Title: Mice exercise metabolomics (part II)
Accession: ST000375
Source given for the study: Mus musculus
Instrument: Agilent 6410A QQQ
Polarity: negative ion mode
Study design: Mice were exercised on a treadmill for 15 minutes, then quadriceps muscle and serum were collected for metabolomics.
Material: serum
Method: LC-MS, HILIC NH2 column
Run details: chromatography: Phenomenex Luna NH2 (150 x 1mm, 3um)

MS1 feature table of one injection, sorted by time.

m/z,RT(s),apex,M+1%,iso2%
180.996,197,1.5e3,-,-
317.162,197,9.9e2,-,-
194.987,197,9.5e2,-,-
309.182,197,8.5e2,-,-
380.980,198,1.1e3,-,-
132.941,198,1.1e3,-,-
188.949,198,7.7e2,-,-
391.201,199,8.2e2,-,-
336.905,199,7.6e2,-,-
194.060,199,7.3e2,-,-
175.166,200,9.9e2,-,-
192.908,200,8.7e2,-,-
289.131,200,8.3e2,-,-
254.910,200,7.8e2,-,-
339.202,201,1.7e3,-,-
143.077,202,8.2e2,-,-
194.989,203,1.2e3,-,-
367.362,203,9.3e2,-,-
287.108,203,9.0e2,-,-
261.136,203,8.0e2,-,-
279.167,203,7.6e2,-,-
130.997,204,1.6e3,-,-
394.981,204,1.2e3,-,-
263.055,204,9.6e2,-,-
204.917,204,8.2e2,-,-
325.030,204,7.6e2,-,-
417.078,205,1.7e3,-,-
94.985,206,1.0e3,-,-
199.175,207,1.6e3,-,-
225.088,207,1.5e3,-,-
330.986,207,1.4e3,-,-
196.997,207,7.4e2,-,-
113.063,208,8.0e2,-,-
286.918,208,7.5e2,-,-
325.027,210,7.8e2,-,-
211.070,211,1.3e3,-,-
255.032,211,1.0e3,-,-
253.078,211,7.3e2,-,-
156.958,212,1.4e3,-,-
292.896,212,1.2e3,-,-
331.142,212,8.6e2,-,-
375.189,213,7.7e2,-,-
192.074,214,1.2e3,-,-
326.035,215,7.4e2,-,-
311.301,216,1.3e3,-,-
254.912,216,8.6e2,-,-
352.861,216,8.5e2,-,-
339.328,216,8.2e2,-,-
297.157,217,1.8e3,24,-
225.085,217,1.6e3,-,-
277.133,218,8.3e2,-,-
318.152,218,7.4e2,-,-
274.063,219,1.3e3,-,-
213.188,219,8.4e2,-,-
275.114,220,1.4e3,-,-
135.977,220,7.9e2,-,-
230.995,221,1.5e3,-,-
307.193,221,9.6e2,-,-
258.926,222,7.7e2,-,-
261.136,222,7.5e2,-,-
129.060,223,1.5e3,-,-
293.180,223,1.0e3,-,-
155.954,224,1.1e3,-,-
261.062,225,1.1e3,-,-
202.059,225,8.8e2,-,-
322.170,225,7.9e2,-,-
174.963,226,1.7e3,-,-
333.167,226,8.8e2,-,-
155.072,226,7.3e2,-,-
255.031,227,9.8e2,-,-
156.959,228,1.4e3,-,-
444.977,228,9.9e2,-,-
259.122,228,9.8e2,-,-
365.270,229,1.0e3,-,-
112.989,229,7.7e2,-,-
286.107,230,1.5e3,-,-
257.056,230,1.4e3,-,-
473.276,231,8.3e2,-,-
418.085,231,8.1e2,-,-
269.052,231,7.5e2,-,-
289.078,232,1.0e3,-,-
444.973,232,9.9e2,-,-
176.932,232,8.0e2,-,-
215.095,233,8.7e2,-,-
205.058,233,8.5e2,-,-
174.960,234,1.4e3,-,-
293.184,234,1.0e3,-,-
225.090,236,1.3e3,-,-
174.064,236,1.1e3,-,-
233.005,236,9.9e2,-,-
291.107,236,9.2e2,-,-
380.256,236,7.8e2,-,-
361.189,236,7.5e2,-,-
207.204,236,7.3e2,-,-
173.084,237,8.2e2,-,-
421.212,238,7.3e2,-,-
225.085,239,1.6e3,-,-
251.104,239,1.1e3,-,-
138.946,239,9.9e2,-,-
185.157,240,8.9e2,-,-
185.088,240,7.4e2,-,-
254.914,241,8.3e2,-,-
373.197,241,7.9e2,-,-
155.072,241,7.9e2,-,-
407.203,241,7.6e2,-,-
261.137,241,7.4e2,-,-
230.993,242,1.6e3,-,-
292.897,242,8.7e2,-,-
405.208,242,8.3e2,-,-
254.911,242,7.4e2,-,-
257.246,243,1.1e3,-,-
279.239,243,9.0e2,-,-
261.064,245,1.4e3,-,-
263.052,245,7.8e2,-,-
325.030,247,1.0e3,-,-
225.090,248,1.4e3,-,-
275.117,249,1.4e3,-,-
205.060,249,8.9e2,-,-
333.160,249,8.4e2,-,-
287.110,249,8.1e2,-,-
277.127,250,9.6e2,-,-
188.945,250,8.1e2,-,-
274.062,252,1.2e3,-,-
185.159,252,9.0e2,-,-
430.978,252,8.8e2,-,-
317.166,252,8.4e2,-,-
224.169,253,9.4e2,-,-
138.948,253,9.2e2,-,-
171.107,253,9.2e2,-,-
194.985,253,8.4e2,-,-
280.990,254,1.4e3,-,-
318.156,254,8.6e2,-,-
192.074,255,1.1e3,-,-
196.999,255,9.6e2,-,-
215.042,255,7.5e2,-,-
326.035,255,7.3e2,-,-
130.997,256,1.7e3,-,-
331.144,256,8.2e2,-,-
255.027,257,1.1e3,-,-
293.184,257,1.0e3,-,-
958.973,257,8.8e2,-,-
274.066,258,1.1e3,-,-
297.251,258,1.0e3,-,-
253.221,259,1.6e3,-,-
694.960,259,1.2e3,-,-
291.112,259,8.5e2,-,-
345.165,259,7.7e2,-,-
417.076,260,1.7e3,-,-
204.918,260,8.4e2,-,-
373.189,260,7.3e2,-,-
194.990,261,1.1e3,-,-
225.159,261,9.4e2,-,-
375.186,261,7.6e2,-,-
156.956,262,1.7e3,-,-
293.179,262,1.1e3,-,-
176.931,262,8.6e2,-,-
156.992,264,7.5e2,-,-
998.016,265,8.8e2,-,-
215.096,265,7.6e2,-,-
325.032,266,9.2e2,-,-
240.137,266,8.8e2,-,-
192.908,266,8.0e2,-,-
195.143,267,1.6e3,-,-
188.947,267,7.3e2,-,-
194.062,268,1.1e3,-,-
224.170,268,8.7e2,-,-
282.256,268,7.3e2,-,-
255.032,269,1.2e3,-,-
395.293,269,9.1e2,-,-
292.894,269,8.2e2,-,-
225.085,270,1.6e3,-,-
330.986,270,1.4e3,-,-
215.043,270,9.7e2,-,-
317.156,270,8.3e2,-,-
274.059,271,1.3e3,-,-
202.059,271,8.0e2,-,-
138.023,271,7.5e2,-,-
253.222,272,1.6e3,-,-
352.865,274,9.0e2,-,-
694.958,275,1.1e3,-,-
196.998,275,7.5e2,-,-
194.987,276,1.0e3,-,-
333.166,276,8.2e2,-,-
209.074,277,1.8e3,-,-
208.940,277,1.5e3,-,-
175.168,277,1.1e3,-,-
276.096,277,8.0e2,-,-
257.057,278,1.3e3,-,-
391.204,278,7.5e2,-,-
259.114,279,8.8e2,-,-
115.044,279,8.4e2,-,-
270.885,279,7.9e2,-,-
274.062,280,1.5e3,-,-
261.063,280,1.2e3,-,-
261.136,280,1.0e3,-,-
173.081,280,8.7e2,-,-
286.105,281,1.3e3,-,-
255.026,281,8.6e2,-,-
286.914,282,8.0e2,-,-
287.108,282,7.6e2,-,-
